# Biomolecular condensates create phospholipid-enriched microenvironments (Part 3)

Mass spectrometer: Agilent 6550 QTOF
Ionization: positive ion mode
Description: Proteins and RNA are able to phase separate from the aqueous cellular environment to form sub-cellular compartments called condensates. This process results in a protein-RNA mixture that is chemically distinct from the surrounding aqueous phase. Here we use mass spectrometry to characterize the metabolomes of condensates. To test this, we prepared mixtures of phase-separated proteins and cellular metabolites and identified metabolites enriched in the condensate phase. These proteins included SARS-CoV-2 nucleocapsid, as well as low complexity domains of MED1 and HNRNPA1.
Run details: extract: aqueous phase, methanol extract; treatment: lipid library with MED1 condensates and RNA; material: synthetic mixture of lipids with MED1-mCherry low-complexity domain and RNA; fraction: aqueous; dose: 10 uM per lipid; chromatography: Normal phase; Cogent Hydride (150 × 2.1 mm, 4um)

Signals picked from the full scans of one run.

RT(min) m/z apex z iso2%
0.59 308.117 5.4e5 1 -
0.59 346.010 4.3e5 - -
0.59 638.101 3.4e5 1 -
0.59 251.237 3.1e5 1 -
0.59 311.186 1.9e5 - -
0.59 420.332 1.8e5 1 -
0.59 237.221 1.7e5 - -
0.59 317.056 1.3e5 - -
0.59 674.463 1.2e5 - -
0.59 338.342 1.1e5 - -
0.59 291.266 1.0e5 - -
0.59 149.023 9.8e4 - -
0.59 225.149 9.6e4 - -
0.59 329.096 9.3e4 - -
0.59 277.252 9.2e4 - -
0.59 263.236 8.6e4 - -
0.59 129.066 7.6e4 - -
0.59 249.221 6.5e4 - -
0.59 265.253 5.7e4 - -
0.61 321.130 5.0e5 1 -
0.61 201.103 1.6e5 1 -
0.61 223.206 1.2e5 - -
0.61 249.108 1.2e5 - -
0.61 419.088 1.0e5 - -
0.61 609.146 8.1e4 - -
0.61 229.097 5.6e4 - -
0.63 930.192 3.1e5 1 11
0.66 293.175 3.2e6 - -
0.66 311.203 1.4e5 - -
0.66 260.166 9.3e4 - -
0.66 901.238 8.9e4 1 -
0.68 60.043 8.0e4 - -
0.68 89.071 6.2e4 - -
0.71 292.114 8.0e4 - -
0.73 293.100 2.2e7 - -
0.74 295.103 5.9e5 - -
0.74 160.060 2.4e5 - -
0.76 371.076 1.4e5 - -
0.79 294.102 3.4e6 - -
0.79 296.106 6.3e4 - -
0.81 189.087 2.1e5 - -
0.81 235.093 1.8e5 - -
0.81 187.072 1.1e5 - -
0.81 132.066 7.6e4 - -
0.81 247.093 5.7e4 - -
0.83 159.077 9.2e4 - -
0.83 131.082 6.7e4 - -
0.86 773.587 1.5e5 1 18
0.91 353.233 5.8e4 - -
0.93 266.212 1.1e5 - -
0.93 295.205 1.0e5 - -
0.96 415.212 1.2e5 1 -
0.96 335.011 7.6e4 - -
0.98 312.211 5.8e4 - -
1.02 674.463 1.4e5 1 -
1.02 336.313 9.0e4 1 -
1.02 416.268 5.7e4 - -
1.04 460.294 1.5e5 1 -
1.04 380.337 1.4e5 1 -
1.04 452.395 1.1e5 1 -
1.04 354.229 1.0e5 1 -
1.04 792.629 1.0e5 - -
1.04 488.323 7.1e4 1 -
1.04 408.369 6.4e4 1 -
1.04 319.285 5.8e4 - -
1.04 363.311 5.4e4 - -
1.06 424.364 2.4e5 1 -
1.06 492.324 7.2e4 - -
1.06 438.379 6.4e4 1 -
1.06 532.353 6.2e4 1 -
1.07 475.298 9.0e4 1 -
1.09 496.421 1.3e5 1 -
1.09 326.202 8.4e4 - -
1.12 468.390 3.1e5 1 6
1.12 482.406 6.1e4 1 -
1.12 793.632 6.0e4 1 -
1.12 391.284 5.7e4 - -
1.14 310.202 9.9e5 - -
1.14 294.206 5.3e5 - -
1.14 325.201 2.2e5 - -
1.14 238.144 9.0e4 - -
1.14 371.316 6.1e4 - -
1.14 255.195 5.6e4 - -
1.16 540.447 1.2e5 1 -
1.16 292.191 1.1e5 - -
1.17 220.170 1.2e5 1 -
1.17 209.117 1.0e5 - -
1.17 165.054 6.3e4 - -
1.17 335.331 6.1e4 - -
1.17 269.247 5.8e4 1 -
1.17 241.216 5.5e4 1 -
1.19 237.113 7.9e5 1 -
1.19 294.178 4.6e5 - -
1.19 512.416 2.7e5 1 6
1.19 311.197 2.4e5 - -
1.19 221.117 1.7e5 1 -
1.19 321.315 9.3e4 1 -
1.19 277.181 9.3e4 1 -
1.19 565.274 6.7e4 1 -
1.19 219.138 5.8e4 - -
1.21 315.080 6.1e5 1 3
1.21 351.227 9.5e4 1 -
1.21 250.987 7.8e4 - -
1.21 59.059 6.0e4 - -
1.22 584.473 9.7e4 1 -
1.24 504.325 1.4e6 1 5
1.24 487.297 2.7e5 1 -
1.24 556.442 2.7e5 1 -
1.24 545.350 1.8e5 1 -
1.24 628.500 8.1e4 - -
1.26 927.427 2.0e5 1 20
1.26 600.469 1.8e5 1 -
1.26 644.495 8.6e4 - -
1.26 502.229 6.3e4 - -
1.26 680.426 5.7e4 - -
1.27 853.379 9.8e4 1 15
1.29 869.375 3.4e6 1 16
1.29 801.553 8.6e4 1 17
1.31 885.370 1.4e6 1 17
1.31 902.396 3.6e5 1 16
1.31 1177.459 1.5e5 1 26
1.32 663.455 1.1e6 1 10
1.32 680.480 6.5e4 1 12
1.34 654.335 6.3e5 1 9
1.34 896.465 2.8e5 1 16
1.34 637.306 2.5e5 1 10
1.36 842.454 1.9e5 1 14
1.36 741.498 9.2e4 1 14
1.36 841.550 5.4e4 1 19
1.37 484.256 3.6e6 1 5
1.37 556.276 5.4e5 1 7
1.37 818.361 4.6e5 1 13
1.37 641.446 1.1e5 1 14
1.37 405.267 6.0e4 - -
1.37 489.225 5.7e4 1 -
1.39 485.288 7.1e5 1 -
1.39 502.317 6.0e5 1 8
1.39 395.207 2.1e5 1 -
1.39 636.360 1.7e5 1 -
1.39 504.280 1.2e5 1 -
1.39 506.242 8.7e4 - -
1.39 576.303 6.1e4 - -
1.39 467.228 6.0e4 - -
1.41 564.339 4.5e5 1 -
1.41 448.254 3.9e5 1 -
1.41 392.254 2.6e5 - -
1.41 520.275 1.3e5 1 -
1.41 430.244 9.0e4 1 -
1.42 413.217 1.7e5 1 -
1.42 366.373 1.1e5 1 -
1.42 519.335 6.3e4 1 -
1.44 393.288 1.8e7 1 3
1.44 376.261 7.4e6 1 3
1.44 751.514 1.4e6 1 12
1.44 768.539 3.4e5 1 12
1.44 434.313 1.6e5 1 -
1.44 773.494 7.6e4 - -
1.46 338.343 7.2e6 1 3
1.46 147.081 8.6e5 1 -
1.46 675.678 6.5e5 1 13
1.46 226.180 6.1e5 1 -
1.46 349.136 3.2e5 1 -
1.46 244.192 2.2e5 1 -
1.46 398.242 1.2e5 - -
1.46 208.170 9.9e4 - -
1.46 209.155 8.1e4 - -
1.46 198.186 6.4e4 - -
1.47 399.251 2.8e5 1 -
1.47 310.311 2.2e5 1 -
1.47 334.311 6.8e4 - -
1.49 352.321 2.5e5 1 -
1.49 354.337 1.1e5 1 -
1.50 336.327 4.3e5 1 -
1.50 311.187 9.5e4 - -
1.52 387.183 5.5e6 1 4
1.52 404.209 2.4e6 1 4
1.52 267.124 2.1e5 1 -
1.52 105.070 2.1e5 1 -
1.52 121.066 1.3e5 - -
1.52 381.219 1.0e5 1 -
1.52 369.173 8.2e4 1 -
1.52 281.103 6.9e4 - -
1.54 285.096 2.1e5 1 -
1.54 218.119 9.6e4 1 -
1.54 446.239 7.3e4 1 -
1.54 450.268 6.1e4 - -
1.54 582.349 5.9e4 1 -
1.54 432.241 5.5e4 1 -
1.55 510.329 2.4e5 1 6
1.55 394.353 2.2e5 1 -
1.55 294.207 1.9e5 - -
1.55 602.265 1.4e5 1 15
1.55 377.326 6.5e4 1 -
1.55 266.213 6.3e4 - -
1.55 474.307 6.1e4 1 -
1.55 354.984 5.8e4 - -
1.57 416.265 1.2e5 1 -
1.57 522.327 6.7e4 1 -
1.57 370.332 6.4e4 1 -
1.57 350.308 5.4e4 1 -
1.59 458.349 1.4e5 1 -
1.59 290.161 1.1e5 1 -
1.59 466.411 8.2e4 1 -
1.59 380.339 6.3e4 1 -
1.60 508.312 1.1e5 1 -
1.60 452.396 8.3e4 - -
1.60 664.341 8.0e4 1 19
1.62 228.197 9.2e5 1 2
1.62 438.380 4.9e5 1 5
1.62 305.197 2.5e5 1 10
1.62 548.257 2.4e5 1 13
1.62 287.186 1.6e5 1 -
1.62 294.179 1.1e5 - -
1.62 335.281 7.5e4 - -
1.62 420.333 7.3e4 - -
1.62 215.129 7.0e4 - -
1.64 279.094 2.8e5 1 -
1.64 424.364 2.5e5 1 -
1.64 502.374 2.3e5 1 -
1.64 214.181 8.9e4 - -
1.64 232.135 6.0e4 - -
1.64 311.204 6.0e4 - -
1.65 510.437 1.4e5 1 -
1.65 343.125 1.3e5 - -
1.65 316.285 1.2e5 - -
1.65 200.165 1.1e5 - -
1.65 218.155 7.8e4 - -
1.65 401.167 7.5e4 - -
1.65 418.196 6.6e4 - -
1.65 325.115 5.6e4 - -
1.67 288.254 7.2e5 1 -
1.67 482.406 6.9e5 1 -
1.67 181.027 6.3e5 - -
1.67 396.332 2.8e5 1 -
1.67 445.235 2.3e5 - -
1.67 198.053 2.1e5 - -
1.67 362.059 2.0e5 - -
1.67 518.361 1.4e5 1 -
1.67 208.047 1.3e5 - -
1.67 234.149 1.3e5 - -
1.67 496.421 1.2e5 - -
1.67 239.080 7.0e4 - -
1.67 204.139 6.6e4 - -
1.69 526.432 6.3e5 1 -
1.69 468.390 2.9e5 - -
1.69 440.359 2.7e5 - -
1.69 291.181 2.5e5 - -
1.69 546.400 2.5e5 - -
1.69 512.417 2.4e5 - -
1.69 554.463 1.4e5 - -
1.69 540.447 1.2e5 - -
1.69 220.134 9.8e4 - -
1.69 362.255 8.0e4 - -
1.69 316.176 7.1e4 - -
1.70 570.458 4.2e5 - -
1.70 484.386 1.8e5 - -
1.70 590.427 1.8e5 - -
1.70 556.443 1.7e5 - -
1.70 634.453 1.4e5 - -
1.70 343.260 1.1e5 - -
1.70 207.160 7.7e4 - -
1.70 220.170 7.5e4 1 -
1.70 456.318 7.4e4 - -
1.70 154.087 7.2e4 - -
1.72 614.484 2.3e5 1 -
1.72 257.223 1.3e5 - -
1.72 59.060 9.0e4 - -
1.72 252.110 6.3e4 - -
1.74 293.100 1.0e7 1 2
1.74 315.082 4.6e6 1 2
1.74 331.055 1.0e5 - -
1.74 235.094 8.1e4 - -
1.74 500.380 7.9e4 - -
1.74 600.469 7.7e4 1 -
1.74 678.480 5.8e4 1 -
1.75 324.094 6.8e4 - -
1.77 442.339 2.9e5 1 -
1.79 384.297 2.3e5 1 -
1.79 658.510 1.7e5 1 -
1.79 367.270 1.2e5 - -
1.79 160.061 8.3e4 - -
1.79 251.188 6.3e4 - -
1.79 572.438 5.9e4 - -
1.80 309.228 1.0e5 - -
1.80 644.495 6.8e4 - -
1.80 816.641 5.7e4 1 -
1.84 702.536 7.7e4 1 -
1.87 296.133 5.3e5 1 6
1.87 310.113 6.2e4 - -
1.92 307.115 6.8e4 1 -
1.92 255.160 6.2e4 - -
1.92 351.228 6.2e4 1 -
1.95 293.171 1.6e6 1 -
1.95 294.099 7.6e5 - -
1.95 237.108 4.7e5 1 -
1.95 221.113 1.1e5 - -
1.95 235.090 6.1e4 - -
1.95 277.178 5.6e4 - -
1.99 294.203 2.3e5 - -
1.99 325.198 1.1e5 1 9
1.99 209.113 6.7e4 - -
1.99 773.587 6.0e4 1 20
2.00 310.199 4.9e5 - -
2.00 226.176 2.5e5 - -
2.00 292.189 6.1e4 - -
2.00 415.209 6.0e4 1 -
2.02 311.188 1.6e5 - -
2.02 351.224 6.5e4 1 -
2.05 674.462 6.0e4 - -
2.07 244.187 1.8e5 - -
2.07 148.056 6.1e4 - -
2.07 381.984 5.6e4 - -
2.17 792.629 9.9e4 1 -
2.17 256.118 6.8e4 - -
2.38 208.168 1.9e5 - -
2.38 276.267 9.2e4 1 -
2.40 378.238 9.5e4 1 -
2.42 568.457 1.7e5 1 -
2.42 248.236 1.5e5 1 -
2.42 262.251 8.2e4 1 -
2.42 242.050 6.3e4 - -
2.43 315.079 4.4e6 1 2
2.43 540.426 3.5e5 1 7
2.43 250.985 1.6e5 - -
2.43 503.456 7.9e4 1 -
2.43 326.377 7.0e4 1 -
2.45 220.205 1.3e5 1 -
2.45 234.220 9.2e4 1 -
2.45 360.361 9.0e4 1 -
2.45 396.419 6.7e4 1 -
2.45 290.283 5.7e4 - -
2.46 332.330 1.6e5 1 -
2.46 340.356 1.3e5 1 -
2.46 368.388 9.9e4 1 -
2.46 292.225 5.7e4 - -
2.46 478.321 5.5e4 1 -
2.48 312.325 1.6e5 1 -
2.48 206.190 7.4e4 - -
2.48 304.299 7.0e4 - -
2.48 97.064 6.5e4 - -
2.48 250.143 5.8e4 - -
2.50 284.295 1.5e5 1 -
2.50 192.174 6.6e4 1 -
2.51 350.059 2.8e6 1 17
2.51 242.284 2.0e5 1 -
2.51 196.046 1.7e5 1 9
2.51 149.009 9.3e4 - -
2.51 514.301 7.3e4 1 -
2.51 256.264 7.2e4 - -
2.51 262.214 6.1e4 - -
2.53 219.174 5.2e5 - -
2.53 262.180 3.8e5 1 -
2.53 354.983 1.2e5 1 18
2.53 195.185 8.1e4 - -
2.53 228.232 6.7e4 - -
2.55 266.212 4.7e5 1 -
2.55 137.095 6.5e4 - -
2.56 279.207 3.9e6 1 2
2.56 367.239 5.5e5 1 5
2.56 244.206 2.6e5 - -
2.56 339.207 2.0e5 1 -
2.56 214.180 1.2e5 - -
2.56 167.154 1.1e5 - -
2.56 290.268 7.6e4 - -
2.56 211.181 6.4e4 - -
2.56 430.244 6.2e4 - -
2.58 130.159 2.3e5 - -
2.58 282.208 2.2e5 - -
2.58 242.176 5.5e4 - -
2.60 353.225 1.2e6 1 -
2.60 466.177 2.7e5 1 6
2.60 295.204 2.4e5 - -
2.60 449.150 1.6e5 1 -
2.60 590.207 1.2e5 1 8
2.60 573.181 9.6e4 1 17
2.60 451.165 8.2e4 - -
2.61 119.039 1.0e5 - -
2.61 123.081 6.8e4 - -
2.63 250.988 1.1e5 - -
2.63 220.170 6.0e4 - -
2.65 235.181 3.8e5 1 -
2.65 125.108 9.5e4 - -
2.66 236.078 1.0e5 - -
2.66 169.000 7.6e4 - -
2.66 138.092 7.1e4 - -
2.66 116.107 6.0e4 - -
2.68 331.259 2.8e5 1 -
2.68 174.148 6.6e4 - -
2.70 315.081 3.1e6 1 -
2.70 516.209 1.9e5 1 11
2.70 207.086 7.8e4 - -
2.70 196.132 7.1e4 - -
2.70 154.122 6.7e4 - -
2.71 224.113 4.4e5 1 2
2.75 219.056 3.2e5 1 -
2.75 265.128 9.0e4 - -
2.75 296.100 7.8e4 - -
2.75 223.118 5.9e4 - -
2.75 316.211 5.8e4 - -
2.75 261.068 5.5e4 - -
